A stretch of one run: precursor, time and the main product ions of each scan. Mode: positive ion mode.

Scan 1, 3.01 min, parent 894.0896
mass: 84.0438 86.0965 129.1058 175.0043 226.1503 267.1540 274.1076 348.1956 387.1194 388.1909 443.2545 539.2217 551.2983 594.3610 600.2593 650.0585 658.3788 687.4101 767.1103 767.7856 768.1221 770.2339 788.1964 805.1921 823.5942 872.1804 881.4249 882.7600 883.5768 886.0143 890.4739 892.4564 894.0785
relative abundance: 11 11 11 11 10 17 16 12 11 13 11 18 13 20 12 12 11 14 21 12 12 16 12 16 12 11 15 14 19 12 12 13 100

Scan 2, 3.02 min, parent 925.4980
mass: 84.0437 129.1038 226.1555 227.1619 233.1646 314.1368 484.2138 560.0685 623.2316 658.3452 670.4659 674.8536 682.6528 695.3548 705.7153 716.3709 738.5295 751.1550 762.2726 763.9393 778.8023 791.6917 808.7941 819.7979 836.0451 841.4293 861.1722 879.2922 886.2560 893.5310 902.0919 905.8409 910.6948 912.7296 919.3401 925.5049
relative abundance: 19 21 22 18 39 20 18 22 18 20 19 22 26 19 21 19 20 20 23 22 18 18 18 18 20 20 18 22 21 30 39 24 28 25 35 100

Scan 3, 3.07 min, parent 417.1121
mass: 83.9735 121.0855 139.1155 143.0910 158.0177 161.1136 184.0063 220.9134 222.8792 223.0979 228.0348 229.0370 246.0463 247.0489 264.0543 265.0629 266.0531 281.1010 298.1378 299.1498 309.1844 315.2097 330.9770 334.8766 336.2389 339.8551 343.1284 359.1190 387.7509 395.9762 397.2061 400.0920 417.1141
relative abundance: 5 8 6 7 6 5 5 6 6 5 34 13 100 16 55 4 6 5 5 6 5 7 5 4 11 3 6 10 6 5 4 4 73

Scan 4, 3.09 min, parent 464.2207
mass: 129.9700 157.0828 199.1233 203.0702 228.0318 228.1447 237.1062 246.0521 255.2063 265.1017 286.1256 288.1536 289.1623 297.1252 298.0772 298.1317 300.1505 320.2148 320.9983 334.1361 343.1367 344.1710 364.1936 378.3634 383.8804 384.2229 402.0168 402.7946 420.2116 421.2498 425.9191 434.1786 446.2040 447.2279 447.2652 464.2204
relative abundance: 8 6 6 14 4 6 5 4 4 5 4 28 8 54 4 11 5 4 6 5 5 4 6 6 3 5 3 4 4 3 4 5 4 5 7 100

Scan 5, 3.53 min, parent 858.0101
mass: 86.0974 120.0815 121.0825 129.1029 130.0654 159.0932 201.1230 215.1432 217.0829 233.1317 243.1313 273.1422 298.1337 340.1545 416.1522 439.2571 627.3172 673.3451 718.2706 790.4252 815.3029 832.6686 839.3674 845.1506 847.9370 848.3240 852.0687 852.7130 852.9092 854.8778 855.2831 855.3757 855.4277 855.4899 855.9559 856.1499
relative abundance: 69 100 27 98 36 77 25 34 25 31 20 30 20 23 20 28 25 20 25 26 21 28 20 22 21 23 23 20 21 31 20 28 27 26 21 26

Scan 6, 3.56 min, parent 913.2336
mass: 86.0968 120.0806 126.0565 138.0557 168.0659 186.0749 198.1246 199.0742 204.0899 209.0999 241.0842 257.1445 274.0934 366.1383 487.2548 658.2307 675.4417 797.4304 841.3846 846.8853 874.4897 879.5073 881.7310 885.3231 888.7272 890.6690 894.0018 894.2120 896.3873 906.5151 908.6183 909.1901 910.0098 911.6017
relative abundance: 57 30 26 66 24 27 22 27 100 36 23 21 47 34 29 24 22 26 22 23 22 20 22 22 21 22 21 22 22 23 25 23 21 23

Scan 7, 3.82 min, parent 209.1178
mass: 135.0404 139.0408 173.1302 209.1200
relative abundance: 7 13 4 100

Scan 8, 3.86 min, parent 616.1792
mass: 99.9895 174.0902 212.9145 230.8502 248.9206 250.9191 252.9274 263.9485 270.0012 308.9374 317.1133 331.9544 349.9693 401.3617 410.8650 412.0732 413.9897 437.0053 456.8447 477.9960 480.2216 480.7756 495.6797 498.1448 503.8391 527.9840 540.0050 540.1552 557.1619 558.1735 568.9219 570.6815 596.3131 598.1561 614.1868 616.1789
relative abundance: 5 6 5 8 7 9 9 8 5 6 6 5 6 10 7 7 7 6 7 8 6 7 6 10 7 6 11 6 25 17 7 7 6 10 11 100

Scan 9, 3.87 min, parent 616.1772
mass: 183.9568 186.9644 269.9394 285.2530 288.9108 290.9342 298.9251 309.9493 310.9680 392.1489 435.1669 459.6678 470.1124 496.0019 497.1398 498.1399 499.1542 506.7682 512.1793 512.7722 532.5072 533.2117 539.8807 540.0153 543.1575 557.1696 558.1624 559.1683 572.1535 599.2357 601.1545 613.1138 614.0593 614.1887 614.2453 616.1777
relative abundance: 1 1 1 1 1 1 1 1 1 1 1 1 1 2 1 6 1 1 1 1 1 1 1 3 1 12 4 1 1 1 1 1 2 10 1 100

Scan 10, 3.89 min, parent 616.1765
mass: 82.9452 176.1046 212.9420 331.9522 457.5375 463.0856 475.9904 494.1999 496.1548 498.1499 499.1497 500.1467 513.7418 514.8849 543.1544 556.1733 557.1617 558.1630 559.1650 591.0889 598.1509 614.1858 616.1766
relative abundance: 1 1 1 1 1 1 1 1 1 6 1 1 1 1 1 1 13 6 1 1 1 8 100

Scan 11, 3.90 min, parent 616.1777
mass: 136.9646 277.0089 298.8323 351.9686 374.9170 393.9761 399.2329 445.1230 496.1584 498.1508 498.5259 499.1535 544.1703 555.1665 557.1600 558.1655 559.1639 598.1912 614.1771 616.1789
relative abundance: 1 1 1 1 1 1 1 1 1 6 1 1 1 1 18 5 2 1 6 100

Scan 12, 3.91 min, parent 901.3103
mass: 235.1463 243.1298 274.0898 359.1570 441.7653 489.2297 499.1552 499.2277 555.1744 557.1662 558.1625 559.1686 603.8891 614.1893 615.2002 616.1763 617.1790 618.1808 696.2283 726.1849 733.3690 793.5507 796.4267 874.0665 875.1577 880.1260 882.9112 885.4464 886.9561 895.6156 895.9046 901.3004
relative abundance: 3 3 3 5 3 3 3 3 3 13 6 3 3 5 6 100 42 12 3 3 3 3 3 3 3 3 5 4 5 5 5 4

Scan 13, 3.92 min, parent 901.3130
mass: 117.0618 173.1290 185.1662 195.0825 249.1349 340.1707 555.9692 557.1561 578.6446 614.1735 616.1737 617.1783 618.1647 712.4095 737.1635 781.4297 788.1841 827.4093 841.9612 849.4318 850.1225 874.8484 876.9260 878.6182 880.5400 895.8730 897.3098
relative abundance: 6 8 5 7 5 5 5 9 5 5 100 39 6 5 9 6 5 6 5 8 5 10 7 8 7 12 10

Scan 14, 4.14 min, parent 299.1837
mass: 127.1132 127.8881 141.0561 143.9701 167.9558 174.9012 229.8347 233.9048 235.8965 239.2043 251.9181 253.1817 299.1846
relative abundance: 11 7 10 5 7 6 10 15 10 9 15 17 100

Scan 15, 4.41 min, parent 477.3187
mass: 100.0741 109.1012 147.9354 173.0234 198.0574 204.1021 215.1419 221.2213 262.0669 265.2453 267.0635 287.1665 289.1833 299.9322 300.2001 307.1957 308.0163 308.2902 310.2418 313.0985 339.2877 340.2878 363.1786 401.7250 419.2520 428.9135 431.7360 434.1590 458.8396 462.2732 462.3103 474.3686 475.0709 475.2110 475.3047 477.3238
relative abundance: 7 7 7 7 5 8 8 8 7 10 7 5 5 6 8 13 7 20 7 6 100 11 9 6 13 8 6 7 7 5 5 10 5 6 33 29

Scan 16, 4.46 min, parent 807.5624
mass: 84.0440 124.0844 184.0745 260.1034 263.2121 273.2971 292.1718 325.1564 373.2444 388.2180 428.2561 462.6974 465.1927 472.7005 497.3046 501.5768 539.7720 548.7596 583.2832 587.5844 598.2714 609.7034 610.3289 624.6760 679.3950 679.9119 684.4389 695.7010 697.0132 702.6713 743.0669 763.8592 765.0984 766.3273 783.9508 803.6838
relative abundance: 7 6 100 5 6 6 4 5 6 5 6 5 6 6 5 6 6 6 6 5 5 6 6 8 5 6 6 5 6 5 7 6 8 5 5 5

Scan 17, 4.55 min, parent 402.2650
mass: 142.9425 159.1023 171.1039 172.1095 194.1274 204.1035 219.2108 236.8534 245.9541 271.1682 274.1827 283.2679 284.2817 287.1879 288.1857 303.8870 309.3026 310.8725 321.2066 339.2322 340.2785 356.1133 356.2688 357.0999 357.2538 360.2230 368.7921 377.0274 383.2164 385.3138 387.0059 397.1341 398.0728 402.2653
relative abundance: 10 21 14 9 19 9 11 10 9 8 13 9 10 11 12 13 11 11 8 7 7 23 19 8 18 11 11 18 13 11 29 11 9 100

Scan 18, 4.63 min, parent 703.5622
mass: 109.0997 142.9374 183.0910 184.0751 185.0791 226.1203 305.1703 392.0129 428.1044 439.0723 442.1827 446.1912 464.9951 469.8139 488.2050 496.5499 503.0840 531.5954 534.0916 536.6943 547.7195 549.7518 560.6213 583.1876 609.0992 627.6859 644.0043 645.1700 650.0887 661.0764 661.1931 677.5406 685.5797 687.5506 696.5747 703.5715
relative abundance: 6 5 5 100 17 3 5 6 3 5 4 3 7 6 4 3 3 4 3 3 7 4 3 3 6 3 6 3 2 3 3 7 4 4 6 13

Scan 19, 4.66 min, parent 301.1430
mass: 97.0587 97.1075 111.0822 115.0779 135.1149 139.1126 149.1362 153.1358 157.1193 163.1484 172.9857 177.1655 179.0778 185.1581 193.0157 205.1557 213.1869 217.8880 235.8678 235.9022 245.0722 247.2331 265.2500 283.2677 284.8142 294.1691 299.1790 301.1467
relative abundance: 7 11 12 35 10 12 11 15 9 6 12 6 10 14 8 12 14 9 6 14 9 20 16 15 11 10 14 100

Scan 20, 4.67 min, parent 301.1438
mass: 83.0532 83.0853 93.0689 117.0555 117.9608 121.1011 123.1158 129.0980 132.0125 139.1164 150.1270 153.1298 163.1508 171.1421 177.1644 186.1770 217.8841 230.8687 234.9054 255.9026 257.1153 265.2491 273.8979 274.9042 278.8730 284.2637 299.1884 301.1465
relative abundance: 10 8 11 7 5 3 17 6 7 8 6 7 6 5 6 10 6 7 8 3 4 4 5 9 5 7 16 100

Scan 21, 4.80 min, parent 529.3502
mass: 154.0194 161.1322 182.0000 189.0041 191.1847 193.0523 217.1595 227.0358 227.0536 231.2511 238.0488 245.1640 279.0846 279.2318 289.1778 294.8889 296.8666 297.2443 307.0663 307.1874 309.0047 311.1691 322.2035 384.1685 402.2650 409.2420 443.0000 446.2702 447.1794 469.3011 488.3340 505.2855 514.3280 526.2981 527.3412 529.3546
relative abundance: 9 15 11 12 11 13 10 9 9 13 12 11 10 9 16 11 9 13 11 100 15 11 9 9 12 29 10 16 15 11 9 9 9 9 23 51

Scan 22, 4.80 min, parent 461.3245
mass: 83.0855 97.0626 135.1181 149.0962 158.9686 170.9951 175.0719 187.1538 215.1514 217.1934 235.1740 245.1655 250.1882 253.1904 255.2080 275.2039 284.8198 285.2029 287.2416 289.1663 303.2456 359.1948 359.3254 367.2744 393.3859 400.1794 401.3043 417.3281 424.2043 427.3183 445.3633 446.3476 447.3346 459.2163 459.3114 461.3279
relative abundance: 11 8 10 9 9 9 9 9 10 9 10 12 9 12 9 9 8 8 9 9 8 13 9 9 9 8 11 8 8 16 9 10 10 13 25 100

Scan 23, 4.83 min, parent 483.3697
mass: 109.1014 135.1162 137.1362 141.1272 151.1111 157.1053 209.0461 211.1388 223.1717 245.1982 246.2273 279.2309 280.2468 284.2498 289.2268 291.2357 293.2465 303.2389 306.2094 317.2479 318.2297 319.2676 345.2439 361.3118 370.3246 403.3182 429.3374 441.2299 445.3369 446.3396 447.3527 450.9776 463.3430 464.3407 465.3546 481.3551
relative abundance: 69 64 31 45 29 30 38 34 33 30 36 50 38 42 43 47 43 100 31 42 39 31 34 36 32 37 34 41 40 37 77 31 33 42 38 36

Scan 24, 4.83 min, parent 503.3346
mass: 95.0862 127.1125 167.0705 187.1017 187.1358 193.0851 211.1387 221.1516 232.0233 245.1568 261.1203 273.1415 279.1657 283.1908 284.1447 284.1957 297.2438 317.1586 317.2008 319.2319 327.2017 347.1396 351.2277 369.3120 371.3232 387.3397 404.2732 423.1941 423.2225 441.2339 459.2262 461.3627 464.2481 464.8093 501.3240 503.3300
relative abundance: 10 16 8 12 11 10 8 10 12 10 10 12 8 27 10 10 9 8 9 8 8 8 11 9 10 10 10 8 11 10 25 13 23 9 26 100

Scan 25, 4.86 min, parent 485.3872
mass: 99.9284 141.1265 149.0575 149.0933 163.1096 171.1050 202.0345 202.1419 225.0480 252.2333 258.2350 264.1523 266.9886 291.2306 293.2465 296.2365 305.2545 330.2652 331.2520 339.2188 347.2195 349.2440 351.1865 403.3577 411.3260 413.3505 431.3498 432.3748 443.1827 447.3502 448.3716 458.4697 465.3539 467.3192 482.3595 483.3180
relative abundance: 21 21 20 31 20 19 23 26 23 20 21 21 19 100 20 20 56 20 20 25 20 20 24 27 22 29 59 25 22 40 27 24 29 25 20 22

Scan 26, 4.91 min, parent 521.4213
mass: 149.1396 155.0850 161.0939 165.1285 165.1682 190.9012 199.0271 205.1564 219.1337 225.1923 235.1552 237.0235 244.1569 259.1718 287.2428 291.2419 312.8820 345.2762 347.2989 355.1727 363.2873 369.2747 391.3503 393.3356 405.2942 428.4886 439.3252 450.3275 467.3738 485.3949 504.3881 504.4171 519.2545 519.3278 519.4015 521.4274
relative abundance: 10 10 9 14 14 11 10 25 10 11 10 9 9 12 9 14 12 11 25 20 11 15 9 9 9 10 10 12 14 13 10 10 12 12 24 100

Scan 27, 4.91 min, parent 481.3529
mass: 80.0648 95.0876 99.0836 113.0649 137.1308 150.1343 151.1528 152.1557 167.1449 231.1385 241.1905 249.2145 251.2087 275.2419 294.1448 295.2280 301.2126 311.2428 338.0499 339.2538 361.3040 383.2152 387.3251 403.4442 411.3321 418.3703 431.3596 445.3391 446.3475 447.3511 461.4207 465.3595 479.2732 479.3333 479.3743 481.3481
relative abundance: 7 5 6 6 7 6 6 6 6 5 8 5 13 6 6 8 6 6 5 19 5 6 7 7 6 6 6 7 7 8 7 7 6 17 21 100

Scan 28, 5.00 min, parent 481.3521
mass: 83.0504 109.1026 117.0709 155.1461 205.1202 207.1453 245.2256 249.1899 253.2537 277.2123 287.2704 300.2100 306.2393 316.2211 321.2325 323.1275 329.2498 337.2287 339.2509 340.2584 376.3003 385.3163 393.2775 401.3509 403.3577 421.3761 423.3232 429.3453 443.3144 449.3673 465.3551 478.3684 479.2038 479.3312 479.3736 481.3527
relative abundance: 4 4 3 3 3 3 4 3 3 3 4 3 3 3 5 3 3 6 28 9 3 3 3 3 5 3 3 3 4 3 6 5 3 22 5 100

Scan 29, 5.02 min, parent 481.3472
mass: 82.0742 85.0644 121.1033 127.1080 128.9516 132.0892 151.1122 171.1053 180.1503 184.1048 197.1339 215.1260 219.2086 245.2220 263.2364 265.2628 279.1966 281.1703 289.0501 289.2151 291.2321 318.2134 337.2346 338.2419 339.2506 340.2650 363.3702 419.3119 419.3521 438.4164 447.2734 461.3487 465.3609 479.3328 479.3673 481.3521
relative abundance: 4 5 6 5 5 6 9 7 5 6 4 6 5 8 4 5 5 4 5 5 9 5 8 5 28 10 5 5 11 5 4 6 8 19 26 100

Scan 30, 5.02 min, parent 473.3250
mass: 83.0224 139.1115 164.0192 195.1177 204.9877 241.1571 245.1698 249.2020 259.1041 263.2054 268.1341 280.2418 287.9342 291.2148 301.2137 313.3021 325.2037 336.2646 347.2933 393.3717 406.3724 411.3189 414.3320 415.1004 415.3583 416.3613 416.3897 418.7977 426.3307 427.2090 437.2679 439.2819 453.3259 459.3764 470.3007 473.3203
relative abundance: 7 5 5 5 6 5 5 6 6 5 6 10 6 5 6 10 6 6 6 9 5 7 6 9 6 10 6 5 5 7 5 5 5 8 7 100

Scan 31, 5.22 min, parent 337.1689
mass: 86.8661 131.9853 139.0055 152.9935 153.9926 154.9992 156.9784 157.0223 168.9773 170.9967 172.9884 174.9934 179.0128 179.0355 182.9987 183.0327 184.9901 185.0551 189.0068 193.0319 195.0662 199.0047 201.0054 209.0125 212.0154 226.0460 239.0598 249.1098 258.0274 268.0808 317.2171 321.2616 323.1658 335.1559 335.2909 337.1683
relative abundance: 9 10 10 12 11 19 10 10 12 31 11 20 11 17 21 10 26 12 45 12 22 22 16 13 13 13 18 11 10 15 10 13 10 31 10 100

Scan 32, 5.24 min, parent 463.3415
mass: 119.0842 135.1209 139.0760 155.1098 173.1178 175.1504 183.1031 209.1147 233.2318 238.1618 239.1645 275.2041 275.2347 283.2459 285.2217 293.2132 293.2479 294.2611 295.2267 301.2598 303.2284 387.3224 392.3116 399.3297 401.3406 403.3550 412.3337 413.3548 424.1517 429.3335 431.3576 445.3726 447.3347 460.3467 461.3488 463.3368
relative abundance: 9 9 9 14 7 8 21 8 41 7 8 16 13 7 10 18 27 8 10 9 14 17 7 11 29 9 11 10 8 24 8 8 9 12 21 100

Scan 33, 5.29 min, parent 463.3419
mass: 151.1152 161.1350 166.9861 179.1427 183.1022 184.1025 189.1694 209.1199 211.1311 217.1963 245.9541 265.2260 275.2020 279.2414 289.2149 291.2383 295.2224 296.2264 301.2209 303.2340 319.2343 333.2901 389.3351 401.3396 411.3484 412.3254 417.3231 417.3719 425.3481 429.3314 431.3530 445.3270 445.3716 449.3632 461.3582 463.3398
relative abundance: 6 8 5 5 21 6 5 5 14 5 5 5 13 7 9 10 6 5 6 14 6 8 10 14 6 6 5 6 6 12 12 6 7 7 22 100

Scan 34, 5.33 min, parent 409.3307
mass: 90.9774 122.0995 123.0298 161.0780 165.0160 169.9901 176.9859 181.0544 184.0764 193.1220 222.1553 263.1295 263.2419 265.2528 295.2141 327.3152 336.1878 348.3740 365.3373 373.2581 389.3074 389.3458 391.3273 393.3426 399.3525 401.0357 402.2552 405.6952 407.3220 409.3300
relative abundance: 3 3 6 6 4 4 3 2 8 2 5 4 4 3 3 6 3 3 3 4 2 3 5 5 5 3 3 2 16 100

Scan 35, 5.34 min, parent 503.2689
mass: 121.0261 163.1147 164.1570 165.0207 173.1323 175.1562 193.0875 199.0098 206.0586 213.1279 225.0451 227.1854 229.0396 249.1904 259.0746 264.2099 277.2173 279.0912 281.1070 282.0953 282.1077 283.1001 299.1165 347.3003 351.3007 447.3647 465.3742 467.3950 469.3850 486.3999 489.3691 501.1043 501.2841 501.3545 501.3953 503.2735
relative abundance: 9 9 10 20 9 10 9 9 8 14 15 9 13 15 11 8 16 17 81 10 13 36 20 9 8 11 17 17 9 9 9 9 9 51 100 37

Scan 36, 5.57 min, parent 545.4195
mass: 82.0735 127.0785 135.1151 141.1291 149.1319 153.1279 197.1553 199.0248 226.1996 227.1985 245.0800 263.2065 265.2533 279.1704 282.2546 300.2602 365.3057 389.3561 392.3844 431.3426 433.3372 447.3512 488.4098 488.4392 493.4001 506.2808 506.4196 507.3029 513.4263 524.4543 526.3983 529.4248 530.4116 542.3896 543.4014 545.4192
relative abundance: 3 4 5 3 5 5 4 4 4 6 3 4 3 4 6 6 3 4 4 4 4 5 4 4 4 4 12 8 4 4 4 8 6 17 82 100

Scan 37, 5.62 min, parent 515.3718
mass: 117.0698 119.0854 155.1076 215.0757 225.1870 231.1631 237.1474 239.1636 240.1772 247.1703 248.1668 256.2646 257.2296 265.1816 266.1870 271.1685 273.1836 283.2638 291.1954 292.1963 293.2163 301.2192 303.2328 311.3248 331.2991 353.2706 386.2189 441.3754 459.4326 471.3522 483.3752 501.3927 512.5035 513.3710 513.5148 515.3708
relative abundance: 7 7 7 7 9 10 83 23 7 79 13 11 11 75 14 9 100 14 23 27 12 11 12 8 7 9 8 9 11 9 12 20 11 10 9 53

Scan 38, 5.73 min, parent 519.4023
mass: 155.1079 187.1507 203.1427 219.1369 220.1392 237.1479 238.1523 239.1248 239.1629 240.1689 245.1594 247.1714 265.1781 293.2082 294.2243 295.2227 301.2012 303.2308 304.2319 305.2393 321.2418 322.2420 323.2689 377.2659 391.2900 391.3683 468.3916 485.3998 501.3968 503.4071 505.4222 516.3720 517.1270 517.3283 517.3850 519.4048
relative abundance: 2 2 2 4 1 19 3 1 84 8 3 3 3 9 1 2 2 21 2 2 14 2 2 5 4 2 1 2 2 4 6 2 1 3 62 100

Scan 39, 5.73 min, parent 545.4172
mass: 119.0867 137.1400 139.0379 245.1537 246.1547 247.1645 248.1628 261.1368 263.1656 265.1720 267.2003 301.2156 303.2302 319.2272 320.2339 321.2439 339.3277 433.3511 445.3290 513.4292 525.3999 526.3939 527.3989 529.4243 531.4366 542.3901 543.4019 545.4179
relative abundance: 1 1 1 3 2 2 1 1 2 2 1 2 1 12 4 6 1 1 1 1 1 1 2 3 1 6 89 100

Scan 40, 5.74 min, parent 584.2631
mass: 211.0878 227.1199 269.1049 271.1102 271.1456 283.1079 285.1258 286.1328 287.1363 297.1251 298.1293 299.1408 300.1440 301.1455 511.2325 569.2413 582.2506 584.2629
relative abundance: 1 2 1 1 2 1 1 21 4 7 1 100 19 2 1 1 2 30

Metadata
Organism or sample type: Homo sapiens
Instrument: maXis
Preparation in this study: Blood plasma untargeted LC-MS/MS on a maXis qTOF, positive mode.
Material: blood plasma
Treatment: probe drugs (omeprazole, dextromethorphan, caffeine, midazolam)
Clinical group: before antibiotics
Method: LC-MS/MS positive mode maXis
Time: 240 min after dosing
Data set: INN - Drug Metabolism Blood
